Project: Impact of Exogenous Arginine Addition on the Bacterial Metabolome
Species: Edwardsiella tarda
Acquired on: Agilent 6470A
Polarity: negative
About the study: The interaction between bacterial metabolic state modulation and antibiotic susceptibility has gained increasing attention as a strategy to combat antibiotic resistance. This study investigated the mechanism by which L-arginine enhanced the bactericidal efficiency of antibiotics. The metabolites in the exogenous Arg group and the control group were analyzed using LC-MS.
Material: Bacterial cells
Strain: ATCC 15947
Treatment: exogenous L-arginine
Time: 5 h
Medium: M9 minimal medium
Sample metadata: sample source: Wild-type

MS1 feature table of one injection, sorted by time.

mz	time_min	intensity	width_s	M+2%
804.216	9.04	7.9e5	7	-
133.066	9.04	7.5e5	6	-
1416.835	9.04	6.8e5	3	-
512.790	9.04	6.3e5	21	-
265.931	9.04	4.1e5	2	-
492.272	9.05	3.1e6	5	-
468.299	9.05	1.4e6	3	-
485.277	9.05	1.4e6	5	-
118.925	9.05	1.2e6	29	-
505.781	9.05	9.0e5	24	-
562.206	9.05	7.2e5	3	-
268.545	9.05	5.8e5	2	-
1025.586	9.05	5.5e5	6	-
736.227	9.05	1.7e6	6	-
464.933	9.05	1.3e6	3	-
669.243	9.05	1.3e6	7	-
523.285	9.05	9.2e5	5	-
116.324	9.05	7.3e5	5	-
602.260	9.05	7.0e5	5	-
943.579	9.05	6.5e5	2	-
367.001	9.05	3.4e5	10	-
538.316	9.06	1.4e6	4	-
1091.619	9.06	7.3e5	3	-
130.915	9.06	6.9e5	4	-
118.165	9.06	3.7e5	3	-
946.543	9.07	1.6e6	4	-
662.225	9.07	8.0e5	8	-
484.432	9.07	7.7e5	6	-
224.833	9.07	5.7e5	9	-
546.280	9.07	1.2e6	4	-
156.583	9.07	4.2e5	6	-
520.302	9.07	3.7e5	2	-
120.319	9.08	4.9e5	2	-
558.281	9.08	1.1e6	5	-
482.454	9.08	5.1e5	4	-
481.460	9.09	1.3e6	5	-
469.257	9.09	1.0e6	7	-
120.565	9.09	7.8e5	6	-
249.152	9.09	4.2e5	9	-
120.568	9.09	3.7e5	6	-
120.317	9.10	1.6e6	4	-
694.319	9.10	1.4e6	4	-
145.922	9.10	3.8e5	9	-
115.923	9.10	3.3e5	5	-
617.232	9.11	1.4e6	4	-
583.351	9.11	1.1e6	5	-
685.220	9.11	5.9e5	5	-
536.262	9.11	5.1e5	9	-
155.034	9.11	4.6e5	136	-
395.245	9.12	1.8e6	3	-
112.988	9.12	5.3e5	5	-
157.010	9.12	5.0e5	8	-
391.194	9.12	3.9e5	4	-
114.989	9.13	5.1e5	10	-
481.193	9.13	4.4e5	3	-
385.939	9.13	3.4e5	9	-
130.949	9.13	3.3e5	6	-
505.281	9.14	1.5e6	25	-
356.186	9.14	1.3e6	5	-
580.325	9.14	1.1e6	5	-
178.962	9.14	1.1e6	10	-
113.069	9.14	1.0e6	5	-
588.253	9.14	1.0e6	4	-
656.241	9.14	7.1e5	4	-
552.202	9.14	5.1e5	5	-
667.171	9.14	4.8e5	5	-
362.941	9.14	4.3e5	7	-
143.034	9.14	4.2e5	83	-
113.072	9.14	3.7e5	5	-
374.906	9.14	3.6e5	9	-
573.330	9.14	3.6e5	8	-
566.309	9.14	3.5e5	6	-
531.196	9.15	1.8e6	6	-
226.965	9.15	1.5e6	8	-
475.207	9.15	6.6e5	6	-
113.007	9.15	5.2e5	8	-
221.946	9.15	4.4e5	8	-
242.943	9.15	3.2e6	9	-
158.977	9.15	1.9e6	9	-
599.182	9.15	1.4e6	5	-
173.925	9.15	1.1e6	8	-
190.927	9.15	9.1e5	2	-
392.884	9.15	6.9e5	5	-
397.578	9.15	6.9e5	7	-
396.247	9.15	6.0e5	3	-
129.974	9.16	2.1e6	10	-
599.346	9.16	8.3e5	4	-
294.952	9.16	6.7e5	7	-
112.963	9.16	6.4e5	10	-
112.989	9.16	4.9e5	6	-
518.249	9.16	3.9e5	7	-
724.873	9.16	3.8e5	8	-
521.298	9.17	1.8e6	4	-
614.330	9.17	1.3e6	5	-
223.027	9.17	6.1e5	11	-
144.990	9.17	4.7e5	11	-
640.347	9.17	4.6e5	4	-
537.301	9.18	4.9e5	4	-
165.040	9.18	4.6e5	9	-
271.227	9.18	3.3e5	5	-
525.282	9.19	5.0e5	3	-
239.059	9.19	4.2e5	9	-
512.289	9.20	1.0e6	14	-
625.197	9.20	8.3e5	3	-
167.010	9.20	8.0e5	13	-
804.215	9.20	5.9e5	4	-
817.465	9.20	5.6e5	2	-
363.194	9.20	4.5e5	3	-
524.234	9.20	4.2e5	3	-
882.488	9.20	4.2e5	4	-
113.007	9.20	4.1e5	3	-
534.270	9.21	2.6e6	4	-
478.258	9.21	2.2e6	5	-
133.922	9.21	2.0e6	85	-
536.298	9.21	2.0e6	6	-
118.925	9.21	1.2e6	54	-
491.228	9.21	8.5e5	3	-
872.505	9.21	7.9e5	4	-
509.252	9.21	7.5e5	9	-
116.324	9.21	5.5e5	2	-
325.184	9.22	3.2e6	12	-
549.254	9.22	2.0e6	6	-
476.277	9.22	8.9e5	7	-
421.387	9.22	3.0e6	9	-
1416.832	9.22	1.1e6	5	-
1087.522	9.22	6.5e5	7	-
649.277	9.22	6.4e5	6	-
110.629	9.22	4.1e5	6	-
522.234	9.23	1.6e6	8	-
224.833	9.23	1.2e6	7	-
105.562	9.23	8.1e5	8	-
140.010	9.23	3.9e5	4	-
461.318	9.24	2.8e6	4	-
105.560	9.24	1.7e6	8	-
185.021	9.24	1.6e6	8	-
110.494	9.24	1.4e6	3	-
522.163	9.24	1.2e6	4	-
116.573	9.24	6.4e5	7	-
403.224	9.24	5.7e5	7	-
103.509	9.24	4.9e5	4	-
422.079	9.24	1.3e6	3	-
224.827	9.24	9.8e5	7	-
550.259	9.24	7.0e5	5	-
594.236	9.24	6.9e5	8	-
1438.812	9.24	6.2e5	4	-
422.254	9.25	2.9e6	7	-
462.291	9.25	2.3e6	3	-
468.299	9.25	1.6e6	5	-
103.397	9.25	1.4e6	4	-
562.207	9.25	1.4e6	4	-
116.571	9.25	1.3e6	6	-
105.312	9.25	1.3e6	3	-
130.945	9.25	1.0e6	4	-
232.391	9.25	9.4e5	4	-
463.615	9.25	8.9e5	6	-
507.273	9.25	8.1e5	5	-
424.847	9.25	7.8e5	5	-
232.398	9.25	6.0e5	4	-
929.051	9.25	5.5e5	2	-
103.286	9.26	3.1e6	4	-
843.480	9.26	2.4e6	5	-
538.316	9.26	2.1e6	5	-
134.893	9.26	1.7e6	4	-
1351.806	9.26	1.4e6	5	-
1019.534	9.26	1.3e6	6	-
214.048	9.26	1.2e6	6	-
1417.833	9.26	8.9e5	5	-
618.209	9.26	7.1e5	8	-
136.890	9.26	6.6e5	3	-
232.642	9.26	5.1e5	3	-
423.834	9.27	3.3e6	5	-
418.662	9.27	3.1e6	5	-
422.265	9.27	1.7e6	8	-
506.285	9.27	1.6e6	6	-
943.580	9.27	2.3e6	4	-
464.934	9.27	1.7e6	3	-
422.393	9.27	1.1e6	5	-
130.969	9.27	5.8e5	6	-
908.504	9.28	1.8e6	7	-
421.184	9.28	1.4e6	3	-
520.303	9.28	7.9e5	3	-
900.538	9.29	6.0e5	3	-
393.204	9.29	4.2e5	12	-
736.227	9.29	1.2e6	9	-
115.943	9.29	7.4e5	8	-
130.971	9.29	6.9e5	8	-
116.324	9.29	5.9e5	3	-
133.066	9.29	5.6e5	9	-
116.951	9.29	5.3e5	4	-
702.509	9.29	3.5e5	4	-
669.243	9.30	1.1e6	9	-
468.287	9.30	8.7e5	2	-
534.318	9.30	7.2e5	3	-
662.224	9.30	5.8e5	2	-
804.215	9.30	5.4e5	4	-
253.146	9.30	5.0e5	5	-
130.916	9.30	5.0e5	5	-
456.244	9.30	4.7e5	5	-
116.905	9.30	3.9e5	7	-
294.182	9.30	7.0e5	10	-
479.194	9.30	4.3e5	3	-
422.075	9.31	6.3e5	4	-
116.904	9.31	4.6e5	19	-
253.140	9.31	3.7e5	4	-
116.931	9.31	3.7e5	11	-
583.351	9.32	2.2e6	4	-
917.564	9.32	7.3e5	4	-
463.207	9.33	1.2e6	12	-
594.304	9.33	5.5e5	7	-
119.573	9.33	5.2e5	7	-
874.522	9.33	5.0e5	5	-
629.357	9.33	4.8e5	5	-
455.171	9.33	4.3e5	4	-
449.414	9.33	3.4e5	4	-
546.280	9.34	3.0e6	6	-
281.248	9.34	3.0e6	4	-
614.269	9.34	4.0e5	5	-
397.241	9.35	2.9e6	4	-
113.069	9.35	1.6e6	5	-
552.202	9.35	6.5e5	4	-
113.320	9.35	3.8e5	5	-
588.253	9.36	1.4e6	5	-
599.346	9.36	1.4e6	5	-
656.241	9.36	8.4e5	5	-
113.072	9.36	7.8e5	4	-
112.988	9.36	7.4e5	4	-
475.290	9.36	5.5e5	6	-
130.948	9.36	5.4e5	5	-
421.084	9.38	7.0e5	3	-
640.347	9.38	5.2e5	6	-
112.963	9.38	5.0e5	3	-
175.958	9.38	3.5e5	47	-
112.979	9.40	3.7e5	8	-
540.329	9.41	3.6e5	5	-
469.255	9.42	6.8e5	6	-
112.980	9.42	3.4e5	7	-
129.974	9.43	2.3e6	79	-
422.393	9.47	7.5e5	4	-
423.836	9.47	2.8e6	2	-
418.661	9.47	2.8e6	2	-
536.299	9.47	9.4e5	5	-
612.330	9.47	7.2e5	5	-
105.562	9.47	7.0e5	6	-
425.247	9.47	6.9e5	12	-
844.483	9.47	6.2e5	4	-
865.463	9.47	5.7e5	5	-
619.182	9.47	5.5e5	7	-
253.223	9.47	5.5e5	4	-
424.849	9.47	5.5e5	2	-
419.655	9.47	5.4e5	2	-
886.523	9.47	4.0e5	6	-
122.306	9.47	3.9e5	7	-
105.560	9.48	1.6e6	7	-
422.272	9.48	1.3e6	6	-
422.408	9.48	7.3e5	2	-
113.008	9.48	5.4e5	2	-
506.214	9.48	4.9e5	6	-
551.194	9.48	4.7e5	6	-
573.175	9.48	4.6e5	6	-
420.662	9.48	3.7e5	4	-
167.010	9.49	1.0e6	8	-
479.195	9.49	6.9e5	6	-
843.480	9.50	1.3e6	4	-
693.186	9.50	1.1e6	8	-
1011.571	9.50	6.3e5	19	-
761.173	9.50	5.1e5	8	-
521.162	9.50	4.6e5	7	-
255.223	9.50	4.3e5	9	-
371.291	9.50	4.1e5	4	-
505.781	9.50	8.7e5	22	-
455.014	9.50	3.6e5	28	-
559.216	9.50	3.3e5	7	-
421.068	9.51	2.4e6	4	-
645.450	9.51	7.0e5	24	-
957.766	9.51	4.3e5	5	-
271.227	9.51	4.1e5	5	-
421.175	9.52	7.4e5	8	-
295.189	9.52	6.5e5	4	-
341.003	9.53	5.0e5	109	-
423.837	9.54	7.9e5	4	-
418.659	9.54	7.8e5	3	-
900.538	9.54	4.6e5	4	-
578.218	9.54	4.5e5	5	-
281.248	9.55	2.0e6	4	-
614.269	9.55	1.3e6	4	-
119.573	9.55	1.1e6	4	-
682.256	9.55	6.6e5	5	-
119.576	9.55	4.1e5	6	-
115.923	9.56	6.4e5	6	-
422.272	9.56	4.3e5	4	-
422.256	9.57	8.3e5	3	-
453.200	9.57	6.5e5	13	-
130.948	9.57	4.8e5	10	-
496.296	9.58	7.5e5	6	-
498.588	9.58	4.8e5	3	-
491.992	9.58	4.7e5	3	-
507.271	9.58	3.7e5	14	-
534.284	9.58	3.4e5	5	-
676.287	9.58	3.4e5	7	-
123.821	9.59	8.7e5	6	-
389.209	9.59	6.4e5	9	-
699.236	9.59	4.7e5	7	-
124.069	9.59	4.6e5	7	-
409.236	9.60	2.4e6	7	-
123.818	9.60	1.8e6	7	-
495.474	9.60	9.3e5	4	-
478.256	9.61	3.8e5	4	-
564.263	9.62	1.6e6	7	-
631.248	9.62	9.6e5	6	-
495.070	9.62	9.4e5	7	-
594.304	9.63	7.8e5	9	-
495.467	9.63	6.0e5	6	-
226.965	9.64	2.1e6	47	-
495.308	9.64	1.2e6	8	-
112.962	9.64	8.0e5	19	-
449.230	9.65	6.1e5	8	-
152.995	9.66	1.0e6	8	-
482.288	9.68	3.7e5	7	-
449.311	9.69	4.4e5	5	-
375.275	9.71	1.8e6	5	-
654.362	9.71	3.7e5	6	-
535.520	9.72	4.9e5	22	-
321.204	9.75	5.7e5	7	-
112.987	9.76	2.5e6	2	-
112.980	9.76	5.5e5	13	-
112.980	9.76	4.9e5	12	-
115.916	9.76	4.7e5	8	-
520.265	9.76	4.0e5	7	-
492.273	9.78	1.7e6	10	-
447.251	9.78	6.6e5	8	-
551.260	9.79	5.5e5	6	-
113.006	9.80	8.3e5	5	-
255.232	9.81	4.7e5	10	-
667.473	9.83	2.2e6	21	15
571.497	9.83	1.3e6	25	34
598.516	9.83	3.7e5	22	-
409.236	9.84	2.3e6	8	-
116.905	9.84	3.6e5	14	-
130.937	9.85	3.8e5	14	-
115.915	9.85	3.8e5	21	-
327.232	9.85	3.8e5	4	-
365.246	9.87	1.4e6	5	33
412.192	9.88	3.7e5	5	-
628.284	9.89	1.3e6	4	-
123.077	9.89	9.3e5	4	-
492.512	9.89	5.3e5	4	-
592.234	9.89	3.7e5	4	-
764.260	9.89	3.4e5	5	-
696.272	9.90	6.9e5	4	-
506.322	9.91	8.5e5	5	-
116.932	9.91	4.1e5	20	-
654.362	9.92	9.8e5	6	-
337.205	9.92	6.6e5	7	-
130.937	9.93	3.8e5	7	-
112.980	9.94	5.2e5	4	-
631.248	9.95	1.7e6	7	-
699.236	9.95	8.6e5	8	-
421.251	9.95	6.1e5	11	-
339.199	9.96	2.1e6	13	-
123.818	9.96	1.8e6	7	-
495.477	9.96	9.9e5	7	-
123.821	9.96	8.3e5	6	-
115.943	9.96	6.7e5	13	-
496.297	9.96	6.0e5	8	-
496.310	9.96	4.9e5	2	-
124.069	9.96	4.4e5	8	-
112.980	9.98	4.9e5	5	-
480.309	9.99	2.0e6	4	-
130.970	9.99	5.8e5	25	-
767.223	9.99	3.7e5	8	-
534.318	9.99	3.5e5	6	-
178.962	10.00	1.1e6	131	-
130.949	10.00	5.3e5	13	-
130.937	10.00	3.3e5	5	-
115.924	10.01	8.1e5	23	-
478.257	10.01	3.3e5	12	-
447.251	10.03	6.4e5	9	-
279.232	10.03	1.1e6	4	-
347.220	10.03	6.9e5	4	-
523.267	10.05	5.6e5	9	-
115.943	10.06	6.6e5	5	-
308.997	10.06	4.4e5	106	-
435.426	10.07	2.5e6	3	-
409.236	10.07	1.2e6	8	-
489.057	10.07	6.5e5	6	-
551.258	10.07	6.3e5	6	-
495.595	10.07	6.1e5	5	-
592.325	10.07	5.1e5	12	-
130.948	10.07	4.5e5	12	-
267.247	10.08	5.9e5	7	-
435.187	10.08	5.9e5	8	-
495.206	10.08	4.1e5	10	-
423.007	10.08	3.4e5	91	-
592.234	10.09	1.1e6	5	-
950.551	10.09	8.5e5	4	-
123.080	10.09	7.0e5	6	-
832.248	10.09	4.7e5	4	-
577.276	10.09	4.4e5	7	-
503.033	10.09	4.3e5	10	-
123.082	10.09	4.0e5	3	-
